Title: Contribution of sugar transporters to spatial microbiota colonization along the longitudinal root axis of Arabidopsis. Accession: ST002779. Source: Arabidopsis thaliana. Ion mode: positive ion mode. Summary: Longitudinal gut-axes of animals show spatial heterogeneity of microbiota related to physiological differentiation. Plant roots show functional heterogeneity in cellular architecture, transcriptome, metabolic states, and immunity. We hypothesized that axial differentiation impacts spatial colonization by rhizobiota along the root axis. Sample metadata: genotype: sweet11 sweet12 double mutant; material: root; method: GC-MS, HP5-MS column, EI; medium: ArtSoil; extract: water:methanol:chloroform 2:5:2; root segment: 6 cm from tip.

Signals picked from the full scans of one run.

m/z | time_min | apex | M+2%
130.0 | 9.90 | 1.4e4 | -
218.1 | 9.90 | 1.9e5 | -
219.1 | 9.90 | 1.9e5 | 11
73.1 | 9.90 | 1.5e5 | -
117.1 | 9.90 | 9.6e4 | 6
291.1 | 9.90 | 7.6e4 | -
292.1 | 9.90 | 4.5e4 | -
128.1 | 9.90 | 2.4e4 | -
100.1 | 9.90 | 2.2e4 | -
293.1 | 9.90 | 1.7e4 | -
203.1 | 9.90 | 1.6e4 | -
202.1 | 9.90 | 1.5e4 | -
131.0 | 9.90 | 1.5e4 | -
320.1 | 9.90 | 1.4e4 | 15
133.0 | 9.90 | 1.2e4 | -
71.1 | 9.91 | 1.9e4 | -
85.1 | 9.91 | 1.4e4 | -
221.1 | 9.99 | 5.0e4 | 14
281.0 | 9.99 | 1.7e4 | -
267.0 | 9.99 | 1.1e4 | 17
201.1 | 10.04 | 2.8e4 | 6
145.1 | 10.04 | 1.1e4 | -
218.1 | 10.39 | 2.2e4 | 10
243.1 | 10.46 | 1.6e4 | 12
224.0 | 10.57 | 1.2e4 | 7
71.1 | 10.72 | 1.2e4 | -
155.1 | 10.78 | 2.2e4 | 7
211.0 | 10.79 | 1.8e4 | 10
281.0 | 10.89 | 1.9e4 | 21
73.1 | 10.92 | 9.1e4 | -
133.0 | 10.92 | 1.5e4 | -
147.1 | 10.93 | 1.2e5 | 10
233.1 | 10.93 | 4.5e4 | 10
245.0 | 10.93 | 2.5e4 | 11
189.1 | 10.93 | 2.0e4 | -
190.1 | 10.93 | 1.4e4 | -
191.1 | 10.93 | 1.3e4 | -
174.1 | 11.02 | 1.3e4 | 12
73.1 | 11.03 | 4.1e4 | -
117.0 | 11.03 | 2.5e4 | 9
116.1 | 11.03 | 1.6e4 | -
243.1 | 11.03 | 1.2e4 | 12
159.1 | 11.11 | 1.3e5 | 5
73.1 | 11.11 | 8.0e4 | -
155.1 | 11.11 | 7.0e4 | 5
83.1 | 11.11 | 6.9e4 | 4
97.1 | 11.11 | 6.3e4 | 7
75.0 | 11.11 | 5.5e4 | -
216.1 | 11.11 | 5.0e4 | 6
245.1 | 11.11 | 4.5e4 | 6
215.1 | 11.11 | 4.1e4 | -
143.0 | 11.11 | 4.0e4 | 25
69.1 | 11.11 | 3.1e4 | -
117.0 | 11.11 | 2.9e4 | 10
139.1 | 11.11 | 2.6e4 | 27
125.1 | 11.11 | 2.0e4 | -
231.1 | 11.11 | 1.9e4 | 8
213.1 | 11.11 | 1.9e4 | -
111.1 | 11.11 | 1.7e4 | -
127.1 | 11.11 | 1.5e4 | -
129.0 | 11.11 | 1.3e4 | -
229.1 | 11.11 | 1.1e4 | -
174.1 | 11.15 | 2.2e4 | 10
128.1 | 11.22 | 1.1e4 | -
176.1 | 11.23 | 2.8e4 | 9
217.1 | 11.23 | 1.6e4 | -
100.0 | 11.24 | 2.1e4 | 8
202.0 | 11.24 | 1.3e4 | 25
232.1 | 11.25 | 1.5e5 | 9
218.1 | 11.25 | 2.8e4 | -
188.1 | 11.25 | 1.2e4 | -
73.1 | 11.26 | 8.0e4 | -
156.1 | 11.27 | 2.7e5 | 5
258.1 | 11.27 | 3.1e4 | 12
230.1 | 11.27 | 2.3e4 | -
174.1 | 11.33 | 2.0e5 | 8
73.1 | 11.33 | 5.0e4 | -
86.0 | 11.33 | 1.4e4 | -
304.2 | 11.33 | 6.5e4 | 15
246.1 | 11.33 | 1.1e4 | 12
173.1 | 11.39 | 5.0e4 | 6
73.1 | 11.39 | 4.9e4 | -
97.1 | 11.39 | 3.5e4 | 22
229.1 | 11.39 | 1.8e4 | -
159.1 | 11.39 | 1.7e4 | 8
157.1 | 11.39 | 1.5e4 | -
213.1 | 11.39 | 1.5e4 | -
111.1 | 11.39 | 1.2e4 | -
115.1 | 11.39 | 1.1e4 | -
155.1 | 11.39 | 3.6e4 | -
117.0 | 11.39 | 2.4e4 | 9
245.1 | 11.39 | 1.8e4 | 6
231.1 | 11.39 | 1.6e4 | 8
83.1 | 11.39 | 1.4e4 | -
314.1 | 11.40 | 2.3e4 | 16
263.2 | 11.46 | 8.1e4 | 7
278.2 | 11.46 | 1.5e4 | 7
239.0 | 11.51 | 1.9e4 | 10
220.1 | 11.60 | 1.1e4 | -
221.1 | 11.62 | 2.7e4 | 14
207.0 | 11.63 | 1.3e4 | 13
217.1 | 11.69 | 1.4e4 | 11
383.2 | 11.79 | 2.3e4 | 12
363.1 | 11.79 | 2.1e4 | -
148.1 | 11.80 | 1.8e5 | 1
174.1 | 11.80 | 8.3e4 | 6
133.1 | 11.80 | 1.6e4 | -
239.0 | 12.04 | 2.4e4 | 10
342.1 | 12.04 | 3.6e4 | 15
246.1 | 12.18 | 1.1e5 | 9
73.1 | 12.18 | 4.1e4 | -
128.0 | 12.18 | 2.3e4 | -
156.1 | 12.18 | 2.0e4 | 16
230.1 | 12.18 | 1.2e4 | 16
218.1 | 12.27 | 2.6e4 | 9
192.1 | 12.27 | 1.8e4 | 6
96.1 | 12.28 | 1.4e4 | -
174.1 | 12.35 | 1.3e4 | 9
257.1 | 12.39 | 1.1e4 | -
73.1 | 12.67 | 6.5e4 | -
116.1 | 12.67 | 4.8e4 | -
132.1 | 12.67 | 2.7e4 | -
231.1 | 12.67 | 4.8e4 | 13
141.1 | 12.67 | 2.7e4 | -
188.1 | 12.67 | 2.5e4 | 18
131.0 | 12.67 | 1.3e4 | -
117.1 | 12.67 | 1.2e4 | -
218.1 | 12.67 | 1.1e4 | 11
103.0 | 12.82 | 1.7e4 | -
217.1 | 12.82 | 1.7e4 | 10
307.1 | 12.82 | 1.2e4 | 17
268.1 | 12.90 | 1.8e4 | 14
199.1 | 12.90 | 1.9e4 | 7
277.2 | 12.91 | 2.5e4 | 9
292.2 | 12.92 | 1.2e4 | 8
97.1 | 12.96 | 1.6e4 | 23
84.1 | 12.97 | 1.5e4 | -
100.1 | 13.02 | 1.9e4 | -
73.1 | 13.03 | 4.5e4 | -
217.1 | 13.04 | 4.3e4 | 12
204.1 | 13.04 | 4.3e4 | 10
333.2 | 13.04 | 1.2e4 | 17
221.0 | 13.07 | 1.2e4 | 14
203.1 | 13.25 | 3.1e4 | -
227.1 | 13.25 | 2.5e4 | -
131.0 | 13.25 | 1.4e4 | -
217.1 | 13.26 | 2.1e5 | -
147.1 | 13.26 | 1.7e5 | 10
73.1 | 13.26 | 1.4e5 | -
205.1 | 13.26 | 1.1e5 | 13
319.1 | 13.26 | 9.7e4 | 15
103.1 | 13.26 | 7.6e4 | 5
307.1 | 13.26 | 6.5e4 | 14
129.0 | 13.26 | 5.6e4 | -
218.1 | 13.26 | 5.6e4 | -
189.1 | 13.26 | 4.1e4 | -
204.1 | 13.26 | 3.9e4 | -
117.0 | 13.26 | 2.9e4 | -
156.0 | 13.26 | 2.5e4 | -
219.1 | 13.26 | 2.2e4 | 28
133.0 | 13.26 | 2.0e4 | -
191.1 | 13.26 | 2.0e4 | 10
277.1 | 13.26 | 1.8e4 | 19
332.2 | 13.26 | 1.7e4 | 15
317.2 | 13.26 | 1.6e4 | -
243.1 | 13.26 | 1.5e4 | 19
157.0 | 13.26 | 1.2e4 | -
130.0 | 13.26 | 1.9e4 | -
116.0 | 13.26 | 1.1e4 | -
186.1 | 13.27 | 1.3e5 | -
155.0 | 13.27 | 1.2e5 | -
128.0 | 13.27 | 7.2e4 | -
146.1 | 13.27 | 3.4e4 | -
101.0 | 13.27 | 3.0e4 | -
77.0 | 13.27 | 1.9e4 | -
102.0 | 13.27 | 1.5e4 | -
154.0 | 13.27 | 1.1e4 | -
171.0 | 13.27 | 4.5e4 | 4
127.0 | 13.27 | 2.1e4 | -
174.1 | 13.28 | 1.1e4 | -
117.0 | 13.42 | 1.6e4 | -
171.1 | 13.51 | 2.2e4 | 14
243.1 | 13.51 | 1.9e4 | -
100.0 | 13.51 | 1.2e4 | -
217.1 | 13.52 | 3.2e4 | -
205.1 | 13.52 | 2.9e4 | 26
333.1 | 13.52 | 1.8e4 | 18
292.1 | 13.52 | 1.5e4 | 16
103.0 | 13.52 | 1.4e4 | -
299.1 | 13.53 | 3.6e4 | -
357.1 | 13.53 | 3.1e4 | 15
156.1 | 13.56 | 2.0e5 | 5
155.1 | 13.56 | 1.0e5 | -
245.1 | 13.56 | 6.2e4 | 10
203.1 | 13.56 | 2.6e4 | -
131.0 | 13.56 | 2.1e4 | -
128.1 | 13.56 | 1.6e4 | -
229.1 | 13.56 | 1.3e4 | -
145.1 | 13.56 | 1.1e4 | -
347.2 | 13.56 | 1.6e4 | 16
126.1 | 13.56 | 1.3e4 | -
227.1 | 13.56 | 1.2e4 | -
73.1 | 13.57 | 1.3e5 | -
133.0 | 13.57 | 1.3e4 | -
129.0 | 13.57 | 1.1e4 | -
217.1 | 13.57 | 2.7e5 | 10
232.1 | 13.57 | 2.9e4 | 10
305.1 | 13.57 | 1.6e4 | 17
191.0 | 13.57 | 1.6e4 | 13
149.0 | 13.57 | 1.5e4 | -
257.1 | 13.57 | 1.3e4 | -
450.2 | 13.58 | 2.5e4 | 20
295.1 | 13.69 | 1.1e4 | 12
334.2 | 13.84 | 1.1e4 | 18
204.1 | 13.97 | 2.5e4 | 10
191.1 | 13.97 | 1.3e4 | -
273.1 | 14.01 | 1.4e5 | 10
73.1 | 14.01 | 7.6e4 | -
347.1 | 14.01 | 3.4e4 | 18
375.1 | 14.01 | 3.2e4 | 16
363.2 | 14.01 | 2.9e4 | 19
211.0 | 14.01 | 1.8e4 | 19
149.0 | 14.01 | 1.5e4 | 9
183.0 | 14.01 | 1.2e4 | -
257.0 | 14.01 | 1.1e4 | 28
465.2 | 14.01 | 1.5e4 | 25
305.1 | 14.01 | 1.1e4 | 19
117.0 | 14.08 | 1.7e4 | -
285.2 | 14.09 | 1.8e4 | 7
217.1 | 14.09 | 1.6e4 | -
118.0 | 14.11 | 1.3e4 | -
73.1 | 14.28 | 1.1e5 | -
173.0 | 14.28 | 8.0e4 | 6
157.0 | 14.28 | 6.1e4 | 7
316.1 | 14.28 | 5.5e4 | 11
129.0 | 14.28 | 2.0e4 | -
290.1 | 14.29 | 1.7e4 | 12
246.1 | 14.29 | 1.4e4 | -
133.0 | 14.29 | 1.3e4 | -
245.1 | 14.35 | 4.1e4 | -
264.1 | 14.36 | 1.3e4 | 12
228.1 | 14.44 | 3.7e4 | 6
129.0 | 14.44 | 1.9e4 | -
213.1 | 14.44 | 1.6e4 | 8
173.0 | 14.50 | 2.1e4 | 8
157.0 | 14.50 | 1.4e4 | 8
316.1 | 14.50 | 1.2e4 | 13
307.1 | 14.53 | 1.2e4 | 18
205.1 | 14.58 | 2.9e4 | -
275.1 | 14.58 | 1.8e4 | 27
219.1 | 14.58 | 1.4e4 | -
247.1 | 14.58 | 1.2e4 | 14
217.1 | 14.59 | 3.7e4 | -
292.1 | 14.59 | 1.2e4 | -
129.0 | 14.59 | 1.2e4 | -
133.0 | 14.59 | 1.6e4 | -
103.0 | 14.59 | 1.5e4 | -
157.0 | 14.59 | 1.4e4 | -
319.1 | 14.59 | 1.1e4 | 20
117.0 | 14.59 | 1.1e4 | -
73.1 | 14.59 | 2.1e5 | -
261.1 | 14.59 | 3.4e4 | 17
148.1 | 14.59 | 2.5e4 | -
146.1 | 14.59 | 2.5e4 | -
131.0 | 14.59 | 1.7e4 | -
130.0 | 14.59 | 1.7e4 | -
190.1 | 14.59 | 1.6e4 | -
72.1 | 14.59 | 1.2e4 | -
204.1 | 14.59 | 1.2e4 | -
331.1 | 14.60 | 2.7e5 | 15
188.1 | 14.60 | 9.2e4 | -
431.2 | 14.60 | 7.7e4 | 22
187.1 | 14.60 | 7.1e4 | -
446.2 | 14.60 | 6.9e4 | 23
243.1 | 14.60 | 6.2e4 | 29
189.1 | 14.60 | 5.4e4 | -
100.0 | 14.60 | 5.2e4 | -
201.1 | 14.60 | 3.8e4 | -
171.0 | 14.60 | 3.0e4 | -
316.1 | 14.60 | 2.9e4 | -
357.1 | 14.60 | 2.6e4 | 20
173.0 | 14.60 | 2.2e4 | -
356.2 | 14.60 | 2.1e4 | -
330.2 | 14.60 | 1.9e4 | -
258.1 | 14.60 | 1.4e4 | -
174.0 | 14.60 | 1.4e4 | -
172.0 | 14.60 | 1.3e4 | -
317.1 | 14.60 | 1.3e4 | -
202.1 | 14.60 | 1.2e4 | -
428.2 | 14.64 | 1.5e4 | 23
518.3 | 14.64 | 2.1e4 | -
191.1 | 14.68 | 3.3e4 | 10
204.1 | 14.70 | 2.5e5 | -
130.0 | 14.75 | 3.2e4 | -
319.2 | 14.75 | 1.5e6 | 15
205.1 | 14.75 | 1.0e6 | 10
73.1 | 14.75 | 7.3e5 | 11
147.1 | 14.75 | 6.2e5 | 10
160.1 | 14.75 | 5.1e5 | 5
217.1 | 14.75 | 4.3e5 | 10
103.0 | 14.75 | 1.8e5 | 18
157.0 | 14.75 | 1.7e5 | 10
129.0 | 14.75 | 1.5e5 | -
229.1 | 14.75 | 1.4e5 | -
117.0 | 14.75 | 1.2e5 | 9
189.1 | 14.75 | 1.0e5 | -
133.0 | 14.75 | 9.8e4 | 8
291.1 | 14.75 | 5.8e4 | 20
307.1 | 14.75 | 5.7e4 | 14
191.1 | 14.75 | 5.6e4 | 11
231.1 | 14.75 | 5.2e4 | -
305.1 | 14.75 | 4.9e4 | -
277.1 | 14.75 | 4.5e4 | -
364.2 | 14.75 | 4.4e4 | -
89.1 | 14.75 | 4.0e4 | 7
274.1 | 14.75 | 3.7e4 | 25
131.0 | 14.75 | 3.4e4 | -
262.1 | 14.75 | 3.4e4 | 11
216.1 | 14.75 | 3.1e4 | -
233.1 | 14.75 | 3.1e4 | -
201.1 | 14.75 | 3.0e4 | -
190.1 | 14.75 | 2.8e4 | -
221.1 | 14.75 | 2.5e4 | 15
163.0 | 14.75 | 2.4e4 | 9
143.0 | 14.75 | 2.1e4 | -
306.1 | 14.75 | 1.9e4 | -
100.0 | 14.75 | 1.9e4 | -
234.1 | 14.75 | 1.9e4 | -
232.1 | 14.75 | 1.8e4 | -
300.1 | 14.75 | 1.7e4 | -
101.0 | 14.75 | 1.7e4 | -
374.2 | 14.75 | 1.7e4 | -
244.1 | 14.75 | 1.6e4 | -
177.0 | 14.75 | 1.5e4 | 13
278.1 | 14.75 | 1.5e4 | -
246.1 | 14.75 | 1.5e4 | -
376.2 | 14.75 | 1.4e4 | 17
269.1 | 14.75 | 1.4e4 | -
114.0 | 14.75 | 1.2e4 | -
173.1 | 14.75 | 1.2e4 | -
210.1 | 14.75 | 1.2e4 | 15
175.0 | 14.75 | 1.2e4 | -
343.1 | 14.75 | 1.1e4 | -
102.1 | 14.75 | 1.1e4 | -
186.1 | 14.75 | 1.1e4 | -
365.2 | 14.75 | 2.2e4 | -
203.1 | 14.75 | 1.5e4 | -
174.1 | 14.80 | 4.8e4 | 11
317.2 | 14.80 | 3.3e4 | -
156.1 | 14.80 | 2.9e4 | -
230.1 | 14.80 | 1.5e4 | -
319.2 | 14.91 | 2.2e5 | 14
205.1 | 14.91 | 1.6e5 | 13
73.1 | 14.91 | 1.5e5 | -
147.0 | 14.91 | 1.4e5 | 10
160.1 | 14.91 | 6.9e4 | 6
217.1 | 14.91 | 6.6e4 | -
103.0 | 14.91 | 5.1e4 | 10
157.0 | 14.91 | 2.8e4 | 15
129.0 | 14.91 | 2.8e4 | -
133.0 | 14.91 | 2.4e4 | -
229.1 | 14.91 | 2.2e4 | -
117.0 | 14.91 | 2.2e4 | 15
204.1 | 14.91 | 1.9e4 | -
189.0 | 14.91 | 1.8e4 | -
218.1 | 14.95 | 7.6e4 | 10
374.1 | 15.07 | 2.2e4 | 17
217.1 | 15.33 | 3.1e4 | 14
204.1 | 15.34 | 9.6e4 | 9
191.1 | 15.34 | 4.9e4 | 10
73.1 | 15.34 | 4.3e4 | -
73.1 | 15.55 | 5.8e4 | -
217.1 | 15.55 | 3.5e4 | 15
205.1 | 15.55 | 2.7e4 | -
305.1 | 15.55 | 2.1e4 | -
333.1 | 15.55 | 1.7e4 | 18
103.0 | 15.55 | 1.4e4 | -
292.1 | 15.55 | 4.7e4 | 16
319.1 | 15.55 | 3.2e4 | 18
117.0 | 15.63 | 4.3e5 | 5
73.1 | 15.63 | 2.5e5 | -
132.0 | 15.63 | 2.3e5 | -
75.0 | 15.63 | 1.9e5 | 7
129.0 | 15.63 | 1.7e5 | -
145.1 | 15.63 | 1.5e5 | -
131.0 | 15.63 | 6.5e4 | -
133.0 | 15.63 | 4.8e4 | -
69.1 | 15.63 | 3.4e4 | -
116.1 | 15.63 | 2.4e4 | -
187.1 | 15.63 | 2.0e4 | -
83.1 | 15.63 | 2.0e4 | -
95.1 | 15.63 | 1.9e4 | -
97.1 | 15.63 | 1.9e4 | -
159.1 | 15.63 | 1.7e4 | 9
98.1 | 15.63 | 1.6e4 | -
81.1 | 15.63 | 1.6e4 | -
143.0 | 15.63 | 1.6e4 | -
134.0 | 15.63 | 1.3e4 | -
171.0 | 15.63 | 1.2e4 | -
257.2 | 15.63 | 1.2e4 | -
